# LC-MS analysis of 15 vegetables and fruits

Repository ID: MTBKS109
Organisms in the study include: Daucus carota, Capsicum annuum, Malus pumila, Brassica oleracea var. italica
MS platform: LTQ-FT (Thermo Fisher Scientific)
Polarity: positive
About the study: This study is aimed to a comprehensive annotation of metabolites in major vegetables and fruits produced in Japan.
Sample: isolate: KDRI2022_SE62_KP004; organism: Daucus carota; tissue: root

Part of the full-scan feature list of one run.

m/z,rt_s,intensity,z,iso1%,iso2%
195.065,3592,3.2e3,-,-,-
420.222,3600,2.6e4,-,-,-
371.226,3600,4.6e3,-,-,-
390.267,3600,3.4e3,-,-,-
357.133,3603,1.6e4,-,-,-
615.794,3607,8.7e3,-,-,-
305.267,3612,2.8e3,-,-,-
670.709,3622,7.0e3,-,-,-
376.287,3622,3.9e3,-,-,-
582.246,3626,5.0e4,1,30,-
395.224,3629,3.5e3,-,-,-
661.285,3633,2.2e4,-,-,-
751.769,3633,6.7e3,-,-,-
749.422,3633,4.2e3,-,-,-
645.290,3636,3.4e4,-,-,-
345.280,3636,3.4e3,-,-,-
1122.368,3640,5.0e3,-,-,-
195.087,3648,4.7e3,-,-,-
265.118,3651,4.5e3,-,-,-
962.240,3654,1.0e4,-,-,-
499.217,3654,9.9e3,-,-,-
390.267,3654,3.8e3,-,-,-
921.256,3666,9.1e3,-,-,-
1380.927,3670,6.4e3,-,-,-
598.278,3674,4.4e4,1,32,-
751.760,3679,6.0e3,-,-,-
964.818,3681,8.7e3,-,-,-
1124.117,3689,5.8e3,-,-,-
414.194,3689,5.1e3,-,-,-
345.281,3689,4.0e3,-,-,-
565.167,3693,8.0e3,-,-,-
380.957,3693,5.1e3,-,-,-
461.159,3697,4.8e4,1,33,-
582.246,3697,4.0e4,-,-,-
823.409,3697,1.5e4,-,-,-
613.745,3697,1.1e4,-,-,-
634.227,3697,9.2e3,-,-,-
962.253,3705,8.4e3,-,-,-
846.066,3705,5.5e3,-,-,-
288.290,3710,1.4e4,-,-,-
